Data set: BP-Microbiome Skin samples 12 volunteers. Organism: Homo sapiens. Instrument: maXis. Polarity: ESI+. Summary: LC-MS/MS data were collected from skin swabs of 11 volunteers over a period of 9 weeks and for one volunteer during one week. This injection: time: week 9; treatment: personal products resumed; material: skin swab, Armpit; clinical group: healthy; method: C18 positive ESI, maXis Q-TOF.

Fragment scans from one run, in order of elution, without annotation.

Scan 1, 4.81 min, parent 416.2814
77.007 29
85.063 29
94.031 21
109.061 22
121.108 17
128.145 18
140.067 22
142.952 15
150.057 28
175.146 16
183.136 15
187.147 24
209.141 21
213.046 18
215.120 18
229.194 34
242.207 16
243.220 16
247.086 22
264.089 24
266.054 19
297.101 19
323.259 19
340.066 20
341.281 21
357.240 20
379.233 16
387.210 20
388.205 21
389.216 18
390.205 21
393.203 17
398.282 32
399.243 23
414.277 21
416.279 100

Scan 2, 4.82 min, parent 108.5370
96.010 33
98.017 27
98.514 100

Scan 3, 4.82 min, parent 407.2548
91.052 34
121.100 27
134.047 51
139.052 100
149.094 48
184.983 42
189.116 35
191.031 35
191.111 44
213.121 25
221.035 42
221.100 53
228.131 38
231.909 46
241.218 46
251.133 39
257.078 31
270.976 23
292.181 50
298.082 35
308.925 33
334.910 42
347.045 23
349.196 26
355.258 47
365.292 28
373.222 38
373.264 38
373.832 39
377.257 31
381.959 25
389.262 49
391.336 25
404.273 35
405.254 33
407.253 40

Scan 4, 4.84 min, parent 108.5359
86.002 89
98.013 100
99.055 21

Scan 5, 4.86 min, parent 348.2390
83.047 32
97.099 26
107.084 26
109.103 33
125.098 33
126.099 21
127.108 21
139.109 19
143.113 19
151.103 22
165.166 26
167.083 22
171.103 78
172.104 20
189.111 100
191.116 23
192.937 24
202.067 21
203.128 21
214.147 25
233.121 22
256.116 20
266.070 21
269.181 22
271.195 22
287.201 72
287.264 22
288.201 40
289.212 25
309.747 22
313.206 46
313.304 21
314.210 39
315.172 26
327.196 21
331.214 24

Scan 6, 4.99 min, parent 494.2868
125.096 13
147.079 20
163.114 23
167.103 18
181.086 17
185.134 18
193.128 12
211.028 12
214.159 20
222.919 21
225.117 20
263.047 13
280.955 19
283.105 26
287.153 17
313.135 20
318.150 18
319.183 20
357.078 30
357.277 15
377.195 14
403.163 17
409.225 20
425.353 17
432.372 21
443.287 16
459.257 14
476.903 11
477.275 16
478.328 18
478.932 18
479.333 10
480.217 23
486.308 11
490.856 16
494.283 100

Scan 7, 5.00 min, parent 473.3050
96.076 30
111.082 20
140.081 25
162.062 17
167.106 18
177.122 23
187.112 26
207.139 22
217.081 29
225.138 18
229.120 28
232.930 26
265.221 26
277.189 31
319.229 20
327.962 16
329.144 17
329.201 16
336.228 20
351.272 22
368.185 18
373.245 18
393.223 19
399.281 19
409.229 18
415.105 28
417.198 18
417.267 18
436.088 20
437.268 27
439.274 20
441.251 16
454.291 17
470.293 17
471.298 17
473.301 100

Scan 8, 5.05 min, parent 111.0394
97.010 94
99.014 67
102.035 77
109.036 100

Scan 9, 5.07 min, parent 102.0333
74.985 6
87.915 24
88.025 100
96.998 74
97.028 56

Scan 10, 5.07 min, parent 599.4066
102.051 16
174.143 13
205.122 10
214.109 11
221.144 13
231.171 10
258.971 15
271.204 18
272.214 12
273.995 11
277.166 13
299.150 12
302.211 11
307.240 12
310.114 14
311.199 100
312.203 16
316.281 12
329.209 62
329.255 15
330.221 11
331.210 22
331.246 15
345.167 12
369.216 15
401.162 11
453.148 11
453.203 11
468.316 15
509.242 11
511.357 11
544.907 11
548.119 11
555.323 10
562.189 11
565.186 13

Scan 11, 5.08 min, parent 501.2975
95.083 16
99.080 35
109.103 16
114.103 15
117.095 14
123.081 18
126.018 17
137.093 17
162.024 23
173.136 13
177.128 15
179.051 16
187.147 15
189.165 14
191.141 29
192.149 15
215.143 13
221.955 23
227.182 16
287.238 15
305.253 29
305.312 14
309.219 15
309.274 17
354.241 14
377.192 16
380.264 13
398.267 19
407.249 14
429.109 17
439.145 21
466.262 14
474.172 15
483.275 24
485.284 16
501.298 100

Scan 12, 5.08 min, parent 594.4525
81.070 12
121.943 9
153.062 13
159.119 11
160.114 12
183.112 8
185.127 10
197.137 27
210.157 10
213.165 16
224.063 11
226.944 9
229.162 14
231.180 19
238.162 11
245.143 12
249.149 9
253.195 45
254.197 12
270.243 12
271.208 39
272.201 10
289.217 60
290.215 17
306.243 100
306.289 10
306.313 10
307.251 9
309.198 11
311.183 11
319.091 9
361.177 9
425.104 10
518.262 9
557.311 9
578.295 12

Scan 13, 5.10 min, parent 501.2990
79.056 12
87.028 12
95.085 11
99.078 10
116.013 15
127.119 9
128.021 12
137.130 11
141.121 11
147.123 11
162.020 21
165.123 9
173.134 12
174.140 10
195.097 10
215.137 11
240.142 11
245.227 10
259.242 17
260.250 10
261.113 11
269.230 18
278.183 11
289.229 11
295.200 17
305.244 14
306.256 15
320.299 11
369.151 10
373.268 10
380.329 10
424.280 11
483.284 15
484.275 11
484.307 12
501.298 100

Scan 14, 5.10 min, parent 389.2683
102.007 58
147.115 57
149.024 68
155.108 49
161.134 42
163.111 66
167.034 49
171.121 37
172.118 51
173.126 47
175.146 82
185.194 50
186.134 37
189.124 67
191.106 53
195.131 44
197.135 43
204.146 63
225.165 59
227.156 53
239.173 67
249.187 40
270.165 64
271.212 49
275.177 43
275.204 58
301.214 57
311.207 62
353.234 72
353.863 69
354.207 41
354.244 51
355.214 46
371.254 57
372.251 100
372.282 59

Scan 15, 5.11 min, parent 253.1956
82.032 19
101.055 28
118.061 35
171.116 35
173.134 35
183.125 35
209.115 47
210.945 15
211.153 24
212.907 31
229.993 37
235.135 35
237.224 20
253.199 100

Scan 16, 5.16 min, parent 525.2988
105.071 15
131.083 11
143.085 13
143.135 19
151.071 11
162.021 10
166.005 14
181.126 9
187.136 13
189.165 12
191.048 10
191.111 9
195.133 12
199.133 10
201.158 11
217.104 9
259.144 10
289.225 11
346.271 10
375.233 11
379.242 12
399.122 11
404.257 10
405.257 16
419.181 9
422.270 13
431.918 9
433.949 15
444.254 10
465.991 11
471.457 9
506.338 11
507.288 19
523.283 10
523.324 13
525.299 100

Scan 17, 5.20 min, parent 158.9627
90.982 64
102.093 98
103.092 72
130.065 100

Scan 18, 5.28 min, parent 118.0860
116.524 27
118.085 100

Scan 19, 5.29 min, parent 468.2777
111.080 36
111.116 30
133.100 34
151.111 38
155.103 27
177.093 28
201.169 41
216.068 33
226.955 46
233.164 39
247.095 29
247.173 25
248.181 47
255.143 37
257.212 24
275.154 30
283.112 26
283.202 26
289.225 32
290.989 24
315.073 29
322.212 34
329.212 45
329.252 27
340.859 28
361.215 31
383.184 24
409.172 37
412.852 27
412.985 32
424.857 26
429.138 25
451.325 33
454.320 29
466.180 35
468.278 100

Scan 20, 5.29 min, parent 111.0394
87.006 100
88.021 86
96.007 71
99.009 91

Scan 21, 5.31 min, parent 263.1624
107.088 92
140.072 85
151.101 77
151.132 63
189.094 43
203.814 8
247.045 100

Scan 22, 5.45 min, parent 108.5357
87.006 53
98.512 100
105.399 20
108.535 54

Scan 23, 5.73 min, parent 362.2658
95.019 29
131.003 27
149.021 44
158.964 24
161.099 38
161.139 42
162.939 42
163.022 20
163.072 80
164.080 36
166.087 31
170.085 23
189.113 47
197.082 34
197.110 23
209.156 36
226.951 36
253.193 46
261.129 10
271.205 100
271.297 13
271.932 21
272.204 40
292.932 23
299.236 26
305.205 40
318.239 11
327.226 36
343.135 29
344.155 26
345.244 37
346.250 21
347.268 30
350.736 30
359.008 10
360.233 23

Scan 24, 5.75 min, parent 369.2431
85.030 44
100.088 5
104.857 5
130.064 39
135.082 46
137.100 21
147.079 40
147.115 32
163.147 17
174.093 28
191.064 33
199.956 38
213.133 20
225.106 41
231.065 29
242.124 41
264.064 28
264.089 37
287.888 21
289.195 39
299.202 27
301.189 24
304.195 32
311.211 25
321.293 25
331.217 54
354.259 26
367.137 65
367.689 60
369.242 100

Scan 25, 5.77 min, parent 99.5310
80.936 72
88.022 63
88.119 30
97.029 100

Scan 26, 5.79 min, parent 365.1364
90.948 53
164.921 45
182.080 39
266.956 36
277.716 63
300.893 32
303.184 55
305.152 20
306.310 42
321.670 18
328.242 46
331.220 32
333.224 69
343.952 10
358.940 5
365.135 100

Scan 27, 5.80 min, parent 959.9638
83.051 46
210.907 43
226.103 35
334.070 35
341.204 38
367.160 40
384.848 31
391.108 40
392.143 35
397.079 31
400.358 47
407.313 29
525.232 50
532.900 28
536.835 48
540.226 37
543.266 31
563.363 28
603.362 38
615.276 29
632.375 28
634.391 31
703.306 36
724.680 31
813.302 39
831.258 29
855.574 39
870.975 31
871.201 30
888.997 32
897.659 44
932.639 30
945.646 31
957.530 39
957.782 35
959.963 100

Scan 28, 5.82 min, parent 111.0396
90.948 55
97.025 100
100.030 63
102.033 91

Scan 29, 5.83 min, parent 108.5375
86.999 62
90.527 46
96.010 46
97.513 46
98.512 100
100.011 23
101.812 17

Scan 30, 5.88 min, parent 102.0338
79.019 43
88.024 100
97.027 43
97.043 13

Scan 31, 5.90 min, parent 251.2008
91.052 100
120.085 48

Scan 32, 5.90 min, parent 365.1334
151.095 64
183.106 100
227.057 53
237.148 65
239.163 57
256.944 55
276.055 66
284.904 49
299.171 42
308.188 36
310.247 45
319.283 62
343.175 38
345.225 41
346.005 42
350.234 58
361.321 28
363.201 53

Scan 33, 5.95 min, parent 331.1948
105.030 46
107.084 42
149.060 100
150.060 58
151.130 23
177.167 38
201.163 35
240.237 38
295.223 39
313.304 31
331.190 96

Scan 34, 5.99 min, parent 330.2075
95.052 23
111.120 22
121.100 29
125.038 23
147.813 3
149.061 100
161.132 18
187.114 22
193.155 22
200.895 18
221.194 14
231.086 32
231.237 27
233.230 23
277.209 25
277.252 19
285.186 35
307.145 29
310.222 12
315.126 29
315.235 27
322.851 17

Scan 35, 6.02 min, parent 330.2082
131.073 66
132.921 12
137.100 77
149.063 100
192.846 31
197.007 36
213.060 47
226.165 34
232.178 11
253.220 44
277.262 50
281.162 52
295.175 41
296.187 31
313.183 32
314.237 59

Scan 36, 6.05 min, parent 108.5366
80.056 46
98.513 100

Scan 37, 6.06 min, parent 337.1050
80.948 35
97.064 26
99.084 41
108.989 32
156.149 31
161.132 38
221.127 26
223.887 25
224.942 50
234.949 35
267.118 29
274.176 17
278.883 29
296.892 25
316.189 22
317.180 27
319.077 26
319.243 35
321.303 25
335.172 19
337.105 100

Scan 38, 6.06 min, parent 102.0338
88.022 100
90.528 66
97.027 59

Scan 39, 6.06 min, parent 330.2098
109.989 72
137.130 62
149.059 100
218.201 55
243.211 58
266.096 88
269.208 71
278.216 43
279.225 90
292.113 65
295.203 52
303.938 80
310.307 45
313.174 43
314.188 29
315.140 54
315.242 43
328.318 64

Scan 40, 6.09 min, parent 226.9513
90.978 100
141.967 5
149.028 50
149.055 50
158.974 54
166.949 38
167.060 56
180.092 60
184.983 48
209.155 30
215.023 20
221.038 50
